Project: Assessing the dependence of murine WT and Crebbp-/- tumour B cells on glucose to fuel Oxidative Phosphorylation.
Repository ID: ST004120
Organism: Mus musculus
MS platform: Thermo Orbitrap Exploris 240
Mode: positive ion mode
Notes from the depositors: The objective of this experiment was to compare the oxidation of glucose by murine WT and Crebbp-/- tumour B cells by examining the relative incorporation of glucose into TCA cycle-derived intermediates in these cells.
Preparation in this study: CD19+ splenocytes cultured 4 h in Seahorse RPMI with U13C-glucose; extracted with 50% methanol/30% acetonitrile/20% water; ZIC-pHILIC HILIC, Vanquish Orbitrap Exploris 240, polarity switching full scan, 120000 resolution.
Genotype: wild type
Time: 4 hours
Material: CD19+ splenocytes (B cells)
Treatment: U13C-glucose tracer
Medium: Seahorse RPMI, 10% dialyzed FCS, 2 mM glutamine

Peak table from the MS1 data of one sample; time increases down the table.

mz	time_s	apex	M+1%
103.803	79	3.3e5	-
488.301	79	2.6e5	-
84.844	79	2.2e5	-
87.287	79	2.2e5	-
184.073	79	2.1e5	-
413.308	79	2.0e5	-
817.594	79	1.9e5	-
729.591	79	1.9e5	-
781.594	79	1.7e5	-
820.586	79	1.6e5	-
745.559	80	8.4e5	-
81.395	80	7.2e5	-
84.397	80	7.1e5	-
720.553	80	6.5e5	-
87.064	80	6.4e5	-
766.575	80	6.1e5	-
772.586	80	5.1e5	39
81.619	80	4.6e5	-
804.554	80	4.4e5	-
778.575	80	4.3e5	-
79.512	80	4.2e5	-
375.311	80	4.2e5	-
84.621	80	4.1e5	-
432.210	80	3.9e5	-
790.615	80	3.8e5	-
82.956	80	3.3e5	-
700.528	80	3.2e5	53
705.527	80	3.1e5	-
536.212	80	3.0e5	-
743.539	80	2.9e5	-
722.512	80	2.7e5	-
381.298	80	2.6e5	-
87.175	80	2.5e5	-
783.637	80	2.4e5	-
798.598	80	2.3e5	-
81.731	80	2.1e5	-
697.580	80	1.9e5	-
815.619	80	1.8e5	-
108.310	80	1.7e5	-
189.643	80	1.4e5	-
771.610	81	6.7e5	-
717.526	81	6.3e5	-
446.254	81	4.4e5	-
76.398	81	3.1e5	-
226.993	81	3.0e5	-
721.594	81	2.9e5	-
651.538	81	2.7e5	-
81.507	81	2.6e5	-
824.616	81	2.3e5	-
432.363	81	2.1e5	-
88.401	81	1.8e5	-
78.504	81	1.8e5	-
338.342	81	1.6e5	-
862.632	81	1.6e5	-
82.627	81	1.5e5	-
738.544	81	1.3e5	-
387.311	82	8.0e5	27
772.624	82	6.2e5	56
279.159	82	5.8e5	-
726.535	82	5.1e5	-
816.591	82	3.6e5	-
226.995	82	2.8e5	-
680.574	82	2.8e5	-
692.533	82	2.5e5	-
702.563	82	2.4e5	-
859.605	82	2.3e5	77
81.954	82	2.2e5	-
824.653	82	2.2e5	-
327.253	82	2.0e5	-
823.605	82	1.8e5	-
85.611	82	1.5e5	-
87.399	82	1.4e5	-
704.523	83	6.2e5	-
405.321	83	5.0e5	-
459.238	83	4.6e5	-
427.303	83	4.1e5	-
692.559	83	3.6e5	-
854.429	83	3.4e5	-
474.268	83	3.4e5	-
362.290	83	3.0e5	-
678.508	83	2.5e5	-
805.557	83	2.5e5	-
743.579	83	1.9e5	-
485.359	83	1.8e5	-
401.262	83	1.6e5	-
108.060	84	8.6e5	-
461.273	84	8.1e5	-
437.194	84	6.9e5	46
706.594	84	6.0e5	55
103.803	84	5.7e5	-
404.220	84	4.9e5	-
710.552	84	4.3e5	-
679.571	84	3.8e5	-
108.311	84	2.7e5	-
329.005	84	2.7e5	-
327.008	84	2.6e5	-
855.574	84	2.6e5	-
279.123	84	2.3e5	-
716.559	84	2.1e5	-
774.601	84	1.9e5	-
735.537	84	1.9e5	-
596.365	84	1.7e5	-
104.054	84	1.6e5	-
83.068	84	1.6e5	-
719.561	85	6.6e5	-
701.560	85	5.8e5	-
691.529	85	5.7e5	-
87.400	85	4.4e5	-
356.288	85	3.4e5	-
754.574	85	2.7e5	-
466.329	85	2.6e5	-
79.290	85	2.6e5	-
440.212	85	2.5e5	-
675.544	85	2.5e5	-
377.346	85	2.2e5	-
740.465	85	1.7e5	-
243.183	86	7.4e5	35
717.615	86	5.3e5	-
433.257	86	3.9e5	-
183.078	86	3.8e5	-
415.242	86	3.1e5	-
78.175	86	2.5e5	-
184.073	86	2.4e5	-
788.523	86	2.3e5	-
785.653	86	2.0e5	-
758.629	86	1.7e5	-
790.576	86	1.5e5	-
657.546	86	1.4e5	-
119.087	87	8.4e5	-
207.159	87	7.0e5	-
432.263	87	6.8e5	-
585.317	87	6.8e5	-
313.274	87	5.9e5	-
720.591	87	5.5e5	-
848.449	87	5.3e5	-
457.239	87	5.2e5	-
441.208	87	5.1e5	-
402.339	87	4.6e5	-
652.412	87	4.5e5	-
374.307	87	4.5e5	-
415.235	87	4.4e5	-
79.512	87	4.3e5	-
76.398	87	4.0e5	-
800.539	87	3.9e5	-
357.300	87	3.9e5	-
426.358	87	3.4e5	-
519.278	87	3.0e5	-
135.082	87	2.8e5	-
731.606	87	2.8e5	-
413.307	87	2.5e5	-
700.590	87	2.5e5	-
433.352	87	2.4e5	-
689.560	87	2.3e5	-
76.175	87	2.3e5	-
299.149	87	2.2e5	-
550.387	87	2.0e5	-
441.339	87	1.9e5	-
568.340	87	1.4e5	-
546.354	88	8.2e5	-
564.359	88	7.2e5	31
789.618	88	7.0e5	-
658.543	88	6.9e5	35
797.537	88	6.5e5	-
428.374	88	4.8e5	-
538.387	88	4.4e5	42
570.356	88	2.5e5	-
696.438	88	2.4e5	-
224.186	88	2.1e5	-
526.292	88	2.0e5	-
131.093	88	1.6e5	-
124.085	88	1.3e5	-
520.332	89	8.4e5	28
511.359	89	7.9e5	-
608.386	89	5.6e5	41
510.392	89	4.0e5	-
158.154	89	3.7e5	-
209.154	89	3.3e5	-
454.293	89	2.7e5	-
731.622	89	1.9e5	-
227.164	89	1.9e5	-
481.348	89	1.8e5	-
200.165	89	1.6e5	-
239.128	89	1.2e5	-
163.133	89	8.6e5	-
359.316	89	5.7e5	-
544.340	89	4.9e5	-
508.376	89	4.5e5	-
438.298	89	3.4e5	-
163.075	89	2.1e5	-
552.403	89	2.0e5	-
171.102	89	1.5e5	-
244.191	90	8.0e5	-
527.380	90	3.3e5	-
226.180	91	7.3e5	-
476.307	91	6.2e5	30
371.327	91	2.9e5	-
131.093	91	1.6e5	-
432.280	92	8.0e5	-
388.254	92	7.9e5	-
518.322	92	7.6e5	23
122.097	92	6.9e5	-
707.428	92	5.4e5	-
398.326	92	4.7e5	30
480.345	92	4.6e5	-
735.460	92	3.9e5	46
172.133	92	3.3e5	-
196.154	92	3.3e5	-
494.325	92	3.2e5	-
547.357	92	2.3e5	-
862.634	92	2.2e5	-
253.155	92	2.0e5	-
770.685	92	1.8e5	-
336.181	92	1.7e5	-
514.317	92	1.2e5	-
344.228	93	8.1e5	-
193.144	93	3.9e5	-
226.144	93	2.4e5	-
230.175	93	2.3e5	-
384.221	93	2.0e5	-
370.295	93	1.9e5	-
720.564	93	1.7e5	-
165.112	94	8.6e5	-
416.337	94	7.8e5	-
388.306	94	4.0e5	-
468.309	94	3.1e5	-
212.164	94	2.3e5	-
183.102	94	2.2e5	-
182.139	94	2.1e5	-
262.144	94	2.0e5	-
193.134	94	1.9e5	-
425.363	94	1.1e5	-
239.149	95	8.3e5	-
195.122	95	7.8e5	-
422.185	95	6.6e5	-
313.176	95	5.2e5	-
506.206	95	4.7e5	-
332.243	95	4.1e5	-
188.128	95	3.6e5	-
288.217	95	3.3e5	-
394.190	95	3.3e5	-
256.175	95	3.2e5	-
318.155	95	2.1e5	-
800.641	95	2.0e5	-
261.121	95	1.9e5	-
184.133	95	1.6e5	-
198.112	95	1.6e5	-
288.144	95	1.5e5	-
316.285	95	1.4e5	-
200.128	95	1.3e5	-
242.139	95	1.3e5	-
300.144	95	1.2e5	-
290.160	95	1.0e5	-
192.159	96	8.6e5	-
260.186	96	8.4e5	-
186.112	96	5.8e5	-
170.118	96	4.5e5	-
304.212	96	3.8e5	-
380.174	96	3.2e5	-
198.124	96	2.7e5	-
210.112	96	2.3e5	-
586.321	96	2.2e5	-
330.155	96	2.2e5	-
281.150	96	2.1e5	-
410.185	96	2.1e5	-
167.107	96	2.0e5	-
452.285	96	1.7e5	-
217.107	96	1.6e5	-
216.123	96	1.4e5	-
532.720	96	1.4e5	63
146.118	96	1.3e5	-
227.139	96	1.2e5	-
523.232	96	1.2e5	-
480.316	96	1.1e5	-
212.088	97	7.1e5	-
518.275	97	7.1e5	-
110.065	97	6.2e5	-
578.274	97	4.9e5	-
396.169	97	2.3e5	-
524.216	97	2.2e5	-
154.086	97	1.8e5	-
326.160	97	1.8e5	-
206.139	97	1.8e5	-
521.217	97	1.5e5	-
615.262	97	1.5e5	-
421.201	97	1.5e5	-
202.107	97	1.3e5	-
126.091	97	1.2e5	-
659.288	97	1.1e5	-
184.097	97	1.0e5	-
89.060	97	9.1e4	-
240.123	97	8.6e4	-
167.086	97	7.7e4	-
86.060	98	4.6e5	-
215.094	98	4.5e5	-
151.097	98	4.3e5	-
385.197	98	3.5e5	-
381.298	98	3.2e5	-
353.266	98	3.2e5	-
212.085	98	2.2e5	-
187.108	98	2.1e5	-
160.097	98	2.1e5	-
142.086	98	1.7e5	-
224.128	98	1.6e5	-
212.052	98	1.4e5	-
229.061	98	1.3e5	-
174.112	98	1.2e5	-
805.556	98	9.6e4	-
130.086	98	9.5e4	-
213.123	99	4.2e5	-
280.121	99	4.1e5	-
246.170	99	3.6e5	-
199.112	99	2.1e5	-
299.160	99	1.5e5	-
242.100	99	1.5e5	-
439.211	99	1.4e5	-
208.133	99	1.4e5	-
172.110	99	1.3e5	-
317.171	99	1.3e5	-
384.213	99	1.2e5	-
382.201	100	7.7e5	-
216.066	100	3.7e5	-
193.095	100	3.3e5	-
246.134	100	2.6e5	-
168.123	100	1.5e5	-
215.103	100	1.3e5	-
113.071	100	1.3e5	-
235.077	100	1.0e5	-
447.691	100	9.7e4	-
236.128	100	9.1e4	-
220.133	100	1.3e5	-
711.575	100	9.5e4	-
291.640	100	7.5e4	-
276.181	101	2.5e5	-
237.196	101	6.9e4	-
162.076	101	5.7e4	-
139.050	101	5.6e4	-
232.154	102	6.3e5	-
236.073	102	5.6e5	-
339.621	102	5.4e5	29
102.055	102	1.5e5	-
383.205	102	1.2e5	-
129.066	102	9.7e4	-
634.271	102	9.4e4	-
564.355	102	8.5e4	-
176.126	102	7.4e4	-
193.163	102	6.5e4	-
386.378	102	4.7e4	-
213.092	103	3.1e5	-
120.066	103	1.7e5	-
592.386	103	1.6e5	-
196.080	103	1.5e5	-
401.195	103	1.4e5	-
144.982	103	1.3e5	-
97.991	103	1.3e5	-
212.053	103	1.3e5	-
157.097	103	1.0e5	-
166.975	103	9.4e4	-
229.118	103	9.0e4	-
154.044	103	6.0e4	-
442.657	103	5.9e4	-
222.113	104	4.2e5	-
212.109	104	1.5e5	-
152.047	104	1.5e5	-
126.103	104	1.1e5	-
234.069	104	9.5e4	-
613.866	104	7.7e4	-
72.917	104	6.0e4	-
196.112	104	5.8e4	-
867.341	105	2.1e5	30
405.173	105	1.2e5	-
291.069	105	1.1e5	-
656.755	105	7.6e4	-
195.138	105	5.3e4	-
447.161	106	3.7e5	25
550.709	106	3.4e5	46
231.134	106	2.9e5	-
195.088	106	2.5e5	-
427.154	106	1.5e5	-
128.082	106	1.0e5	-
323.175	106	9.9e4	-
442.157	106	8.6e4	-
206.102	106	5.3e4	-
461.130	106	5.0e4	-
212.103	107	6.9e5	-
212.105	107	4.5e5	-
461.139	107	3.4e5	17
445.667	107	1.8e5	-
139.018	107	9.7e4	-
339.170	107	5.0e4	-
125.107	107	4.8e4	-
217.070	107	4.4e4	-
225.185	107	4.3e4	-
124.076	107	4.1e4	-
467.147	108	1.4e5	-
236.081	108	1.2e5	-
290.035	108	9.7e4	-
456.156	108	6.7e4	-
256.059	109	1.5e5	-
110.060	109	1.4e5	-
275.091	109	4.8e4	-
